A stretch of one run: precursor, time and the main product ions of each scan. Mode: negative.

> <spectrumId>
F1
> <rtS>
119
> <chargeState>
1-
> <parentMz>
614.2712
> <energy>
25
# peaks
99.966 13%
184.113 13%
224.066 13%
281.249 100%
315.939 13%
329.862 13%
478.297 79%

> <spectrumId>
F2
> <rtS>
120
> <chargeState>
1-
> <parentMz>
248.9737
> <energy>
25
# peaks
112.985 47%
180.912 7%
180.923 5%
180.973 2%
214.896 2%
248.974 100%

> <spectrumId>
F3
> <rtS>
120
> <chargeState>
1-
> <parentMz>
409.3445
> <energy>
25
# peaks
145.098 4%
409.345 100%

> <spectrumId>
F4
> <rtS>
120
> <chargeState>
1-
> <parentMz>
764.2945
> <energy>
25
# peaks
146.961 7%
174.956 100%
217.072 3%
242.943 12%
303.853 2%
310.772 2%
495.194 2%

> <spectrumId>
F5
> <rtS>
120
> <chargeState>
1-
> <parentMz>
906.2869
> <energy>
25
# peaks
112.985 100%
116.985 16%
132.072 15%
174.956 15%
180.973 20%
214.954 14%
248.960 35%

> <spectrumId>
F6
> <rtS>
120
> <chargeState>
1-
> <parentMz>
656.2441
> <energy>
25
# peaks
112.985 39%
195.835 19%
219.070 24%
255.234 43%
274.702 19%
301.900 41%
452.281 100%
596.299 53%

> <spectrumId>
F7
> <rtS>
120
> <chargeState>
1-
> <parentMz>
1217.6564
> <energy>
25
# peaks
114.903 16%
146.961 28%
174.957 100%
215.261 35%
335.211 17%
464.098 16%
561.550 19%
631.289 20%
858.379 18%
961.783 16%
1202.375 17%

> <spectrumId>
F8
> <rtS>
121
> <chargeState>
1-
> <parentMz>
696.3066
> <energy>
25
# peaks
146.961 23%
170.089 2%
174.956 100%
215.082 4%
473.014 2%
575.306 2%

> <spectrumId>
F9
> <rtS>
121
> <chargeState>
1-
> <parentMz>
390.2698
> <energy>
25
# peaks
174.956 2%
216.066 2%
233.951 1%
390.270 100%

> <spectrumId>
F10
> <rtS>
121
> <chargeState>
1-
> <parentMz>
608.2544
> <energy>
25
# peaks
78.029 10%
112.985 45%
116.099 10%
164.928 11%
196.038 19%
211.218 9%
216.868 10%
241.101 10%
279.992 11%
298.002 56%
301.906 17%
445.172 11%
562.248 100%

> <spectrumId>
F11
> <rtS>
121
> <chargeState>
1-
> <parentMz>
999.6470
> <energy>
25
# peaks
196.039 11%
281.250 100%
301.903 17%
364.369 8%
478.297 79%
530.477 7%

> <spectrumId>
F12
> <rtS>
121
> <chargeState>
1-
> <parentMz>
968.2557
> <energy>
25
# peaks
75.952 16%
147.110 19%
174.955 100%
213.979 19%
242.944 79%
250.793 20%
310.932 39%
578.758 19%
627.654 19%

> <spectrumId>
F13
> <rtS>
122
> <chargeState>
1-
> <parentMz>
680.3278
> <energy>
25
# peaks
85.928 17%
115.920 31%
130.983 32%
158.977 100%
190.986 18%
301.905 19%
628.193 19%

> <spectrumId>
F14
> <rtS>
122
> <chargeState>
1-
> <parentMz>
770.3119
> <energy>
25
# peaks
112.985 100%
180.973 10%
213.904 10%
213.928 7%
245.936 4%
248.960 4%
249.239 4%
301.946 4%
433.862 5%
610.154 4%

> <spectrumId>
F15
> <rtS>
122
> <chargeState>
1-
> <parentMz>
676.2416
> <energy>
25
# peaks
94.094 8%
112.985 29%
147.826 7%
174.956 14%
233.932 7%
298.002 14%
304.933 8%
325.997 33%
365.990 9%
411.211 19%
412.136 8%
459.176 8%
507.034 8%
562.249 100%
630.228 8%
643.454 8%

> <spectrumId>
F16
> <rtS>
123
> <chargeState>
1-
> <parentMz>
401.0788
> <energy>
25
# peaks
112.985 38%
150.805 13%
226.177 10%
313.100 35%
331.111 100%
357.091 57%

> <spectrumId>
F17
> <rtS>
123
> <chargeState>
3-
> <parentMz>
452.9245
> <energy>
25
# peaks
104.198 5%
104.658 5%
111.891 5%
112.985 29%
129.342 5%
180.973 21%
248.960 17%
255.234 32%
256.237 100%
261.652 6%
304.918 7%
316.889 11%
516.510 5%

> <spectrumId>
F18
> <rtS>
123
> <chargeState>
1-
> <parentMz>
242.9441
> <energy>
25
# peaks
146.961 27%
174.956 100%

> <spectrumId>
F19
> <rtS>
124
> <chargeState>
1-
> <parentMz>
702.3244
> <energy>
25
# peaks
112.985 100%
126.879 2%
180.973 8%
213.827 10%
238.042 3%
292.260 3%
320.188 2%
574.301 3%

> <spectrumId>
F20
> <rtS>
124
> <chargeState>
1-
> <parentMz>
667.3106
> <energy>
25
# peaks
91.001 6%
152.995 15%
185.018 7%
214.044 21%
233.231 7%
250.003 7%
283.267 13%
304.807 6%
599.324 100%

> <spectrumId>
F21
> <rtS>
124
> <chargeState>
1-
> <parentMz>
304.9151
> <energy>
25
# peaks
146.961 17%
174.956 100%
304.915 4%

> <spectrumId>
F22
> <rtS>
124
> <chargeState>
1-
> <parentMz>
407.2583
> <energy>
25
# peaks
78.958 6%
110.985 19%
167.011 35%
215.037 2%
239.238 11%
292.915 1%
375.235 2%
381.085 1%
407.258 100%

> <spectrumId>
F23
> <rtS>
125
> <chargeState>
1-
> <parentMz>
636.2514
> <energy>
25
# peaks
98.046 13%
112.985 27%
151.850 12%
158.880 13%
174.956 24%
196.038 63%
214.007 44%
236.804 13%
281.250 51%
298.002 35%
301.906 18%
321.857 13%
325.998 50%
349.238 18%
368.194 14%
411.210 17%
562.245 69%
636.249 100%

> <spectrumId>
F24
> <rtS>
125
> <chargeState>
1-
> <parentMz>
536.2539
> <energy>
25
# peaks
123.153 5%
196.038 19%
281.250 100%
299.157 6%
436.287 8%
444.899 5%
448.347 5%
478.296 79%
536.249 25%

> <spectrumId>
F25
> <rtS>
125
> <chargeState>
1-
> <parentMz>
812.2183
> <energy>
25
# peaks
83.042 31%
112.985 41%
148.994 31%
149.914 36%
174.956 83%
215.807 63%
232.786 39%
304.939 51%
372.925 59%
463.783 37%
562.249 100%
630.235 53%

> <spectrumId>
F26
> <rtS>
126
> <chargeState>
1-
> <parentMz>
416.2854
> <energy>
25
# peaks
96.007 4%
109.030 5%
168.926 5%
259.807 5%
271.749 4%
395.768 5%
416.285 100%

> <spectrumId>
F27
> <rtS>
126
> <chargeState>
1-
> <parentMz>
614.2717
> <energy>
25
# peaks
112.985 5%
196.038 12%
236.211 4%
281.250 62%
304.375 4%
478.296 100%
546.275 24%
554.801 4%

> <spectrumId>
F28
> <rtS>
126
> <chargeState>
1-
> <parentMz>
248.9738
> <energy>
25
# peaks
112.985 74%
136.909 2%
180.912 11%
180.923 6%
180.972 2%
248.974 100%

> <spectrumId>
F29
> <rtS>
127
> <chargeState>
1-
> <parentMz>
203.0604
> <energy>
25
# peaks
114.938 7%
118.965 11%
156.999 9%
158.997 5%
160.893 2%
161.013 100%
175.065 2%
201.045 3%
203.060 23%

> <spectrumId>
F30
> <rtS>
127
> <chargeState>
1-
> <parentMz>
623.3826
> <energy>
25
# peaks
172.153 87%
177.007 96%
280.197 83%
346.138 96%
358.285 100%

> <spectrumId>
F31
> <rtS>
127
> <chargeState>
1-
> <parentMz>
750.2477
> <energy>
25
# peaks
112.985 71%
113.113 16%
153.946 16%
230.000 19%
281.250 39%
478.295 100%
546.278 37%

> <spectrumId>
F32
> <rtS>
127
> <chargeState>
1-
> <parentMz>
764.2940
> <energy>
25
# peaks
118.851 15%
128.942 15%
136.145 14%
174.956 100%
206.165 14%
213.904 31%
213.925 21%
245.937 16%
301.947 23%
535.702 19%
678.221 15%
681.451 14%

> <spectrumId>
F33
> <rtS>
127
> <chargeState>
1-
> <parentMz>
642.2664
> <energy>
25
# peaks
96.923 26%
112.984 35%
210.066 24%
281.250 100%
357.282 53%
506.293 61%
582.369 35%

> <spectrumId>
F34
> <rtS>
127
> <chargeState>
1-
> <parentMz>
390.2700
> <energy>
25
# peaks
140.147 4%
174.956 9%
191.946 8%
213.889 8%
254.927 5%
274.936 4%
390.270 100%

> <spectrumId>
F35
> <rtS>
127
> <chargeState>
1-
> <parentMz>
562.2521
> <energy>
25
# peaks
164.927 8%
196.038 50%
217.211 6%
223.963 7%
279.992 11%
281.250 18%
298.004 10%
371.837 6%
401.180 17%
478.291 5%
562.249 100%

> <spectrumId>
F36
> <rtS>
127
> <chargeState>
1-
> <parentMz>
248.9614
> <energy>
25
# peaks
112.985 100%
180.912 14%
180.923 9%
180.973 3%

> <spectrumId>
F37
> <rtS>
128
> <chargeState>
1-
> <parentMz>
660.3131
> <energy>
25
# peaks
103.898 8%
112.106 7%
112.985 100%
168.105 9%
174.956 7%
183.779 8%
194.189 8%
218.212 9%
242.098 8%
301.906 15%
304.915 13%
331.962 8%

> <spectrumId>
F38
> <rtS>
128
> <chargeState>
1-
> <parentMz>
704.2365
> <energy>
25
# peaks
99.496 21%
162.605 23%
174.957 51%
213.584 23%
213.604 72%
217.417 20%
297.423 22%
562.254 24%
636.255 100%

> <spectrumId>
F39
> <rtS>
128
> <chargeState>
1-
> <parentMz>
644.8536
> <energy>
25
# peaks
174.956 24%
213.804 45%
304.915 100%

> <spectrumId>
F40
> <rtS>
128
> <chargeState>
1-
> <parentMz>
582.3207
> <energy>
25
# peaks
102.956 24%
157.067 14%
174.956 50%
242.944 62%
310.934 16%
357.283 100%

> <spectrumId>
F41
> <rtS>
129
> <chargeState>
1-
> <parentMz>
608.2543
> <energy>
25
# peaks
196.038 15%
279.993 17%
295.985 12%
298.002 58%
401.179 15%
562.248 100%
602.162 11%

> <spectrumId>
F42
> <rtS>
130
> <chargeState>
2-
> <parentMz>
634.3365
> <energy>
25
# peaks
112.985 100%
148.229 16%
272.289 16%
281.659 16%
294.886 21%
304.916 32%
320.650 17%
491.840 18%
520.235 19%
1015.419 17%

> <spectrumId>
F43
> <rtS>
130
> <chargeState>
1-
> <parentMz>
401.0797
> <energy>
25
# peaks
112.985 98%
152.044 17%
162.132 17%
174.955 19%
180.973 19%
201.176 15%
209.074 15%
214.139 52%
248.906 26%
264.938 30%
301.902 20%
313.099 55%
331.112 100%
357.089 87%

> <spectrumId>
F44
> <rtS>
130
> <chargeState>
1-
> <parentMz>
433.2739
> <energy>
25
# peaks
76.079 7%
78.958 8%
110.985 14%
166.923 8%
167.011 26%
174.956 17%
212.019 8%
212.217 8%
235.926 7%
265.254 17%
300.718 8%
333.020 8%
418.866 10%
433.274 100%

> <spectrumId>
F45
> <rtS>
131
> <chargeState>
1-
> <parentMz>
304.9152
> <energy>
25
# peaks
146.961 16%
174.956 100%
304.915 4%

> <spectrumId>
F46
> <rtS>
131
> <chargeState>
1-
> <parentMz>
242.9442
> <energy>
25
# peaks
146.961 25%
174.956 100%

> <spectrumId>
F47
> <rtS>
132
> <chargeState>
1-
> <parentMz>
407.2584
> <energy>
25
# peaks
78.958 5%
91.954 1%
110.985 17%
165.913 1%
167.011 35%
213.858 3%
239.239 11%
288.904 2%
338.882 1%
375.232 3%
407.258 100%

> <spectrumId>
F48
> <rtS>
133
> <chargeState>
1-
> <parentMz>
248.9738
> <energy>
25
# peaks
112.985 100%
180.912 18%
180.924 9%
180.972 2%
198.924 2%
248.974 72%

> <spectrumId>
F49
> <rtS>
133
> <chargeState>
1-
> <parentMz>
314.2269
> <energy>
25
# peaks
100.128 23%
164.170 26%
178.949 100%
215.876 49%
223.745 30%
246.030 28%

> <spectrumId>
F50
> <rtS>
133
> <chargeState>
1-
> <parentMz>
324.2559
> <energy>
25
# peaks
174.957 80%
175.961 39%
189.009 100%
225.132 38%

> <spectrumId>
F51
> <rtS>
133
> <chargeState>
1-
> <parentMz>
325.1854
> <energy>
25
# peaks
104.953 3%
108.923 2%
126.904 4%
134.159 2%
144.904 3%
144.944 3%
144.957 2%
146.961 4%
174.956 9%
188.932 3%
188.949 5%
189.009 15%
189.930 2%
325.185 100%

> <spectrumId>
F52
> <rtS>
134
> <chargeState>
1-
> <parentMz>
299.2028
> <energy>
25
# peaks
89.024 5%
164.927 5%
168.920 5%
187.942 6%
230.956 8%
299.203 100%

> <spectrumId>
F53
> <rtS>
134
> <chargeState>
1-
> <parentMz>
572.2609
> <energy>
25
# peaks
112.985 2%
174.957 4%
196.038 6%
284.931 3%
304.914 3%
307.264 3%
436.285 100%
504.262 16%

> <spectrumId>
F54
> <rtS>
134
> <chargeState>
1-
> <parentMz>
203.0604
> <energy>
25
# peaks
114.938 8%
118.965 10%
156.956 2%
156.999 9%
158.998 4%
161.013 100%
175.065 3%
184.950 3%
201.045 2%
203.061 24%

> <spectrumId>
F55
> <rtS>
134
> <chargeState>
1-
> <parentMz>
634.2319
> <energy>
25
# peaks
89.101 4%
112.985 15%
159.974 4%
161.192 4%
164.927 12%
171.102 8%
174.956 11%
180.167 5%
190.004 8%
223.964 16%
255.232 5%
279.993 8%
304.913 6%
375.230 9%
505.192 8%
520.238 100%
566.241 8%
588.228 16%
634.224 9%

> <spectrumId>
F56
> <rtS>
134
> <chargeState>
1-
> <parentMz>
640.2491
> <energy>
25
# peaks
112.985 10%
163.212 2%
196.038 6%
280.207 3%
301.946 3%
304.916 4%
375.231 3%
436.285 100%
482.802 3%
504.265 23%
594.187 3%
624.005 3%

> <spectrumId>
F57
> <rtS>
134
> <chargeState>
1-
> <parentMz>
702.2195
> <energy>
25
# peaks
112.985 34%
170.103 8%
174.956 22%
184.932 7%
190.003 20%
211.981 8%
214.184 20%
223.964 14%
301.906 14%
434.776 9%
505.201 10%
520.238 100%
566.248 10%
588.225 57%
656.425 17%

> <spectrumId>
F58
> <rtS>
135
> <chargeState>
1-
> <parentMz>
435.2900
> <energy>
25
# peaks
78.958 3%
90.931 3%
110.985 10%
112.985 3%
146.961 3%
174.956 38%
217.901 3%
304.914 19%
435.290 100%

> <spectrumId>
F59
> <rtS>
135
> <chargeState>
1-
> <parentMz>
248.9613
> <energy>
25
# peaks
112.985 100%
180.912 18%
180.923 8%
180.972 2%

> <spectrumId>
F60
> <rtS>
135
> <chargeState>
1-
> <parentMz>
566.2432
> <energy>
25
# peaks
77.922 3%
78.958 4%
112.984 3%
147.184 3%
164.927 31%
174.956 3%
213.821 10%
216.095 3%
223.965 29%
224.069 6%
225.023 3%
242.082 3%
278.916 5%
279.991 8%
281.250 81%
294.889 5%
304.916 3%
307.824 4%
436.291 3%
506.327 50%
520.238 100%
566.245 10%

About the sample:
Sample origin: Homo sapiens
Instrument: ABI Sciex 6600 TripleTOF
Study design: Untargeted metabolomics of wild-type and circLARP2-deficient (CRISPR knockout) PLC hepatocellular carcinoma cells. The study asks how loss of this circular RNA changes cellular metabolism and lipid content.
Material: Cultured cells
Genotype: wild type
Strain: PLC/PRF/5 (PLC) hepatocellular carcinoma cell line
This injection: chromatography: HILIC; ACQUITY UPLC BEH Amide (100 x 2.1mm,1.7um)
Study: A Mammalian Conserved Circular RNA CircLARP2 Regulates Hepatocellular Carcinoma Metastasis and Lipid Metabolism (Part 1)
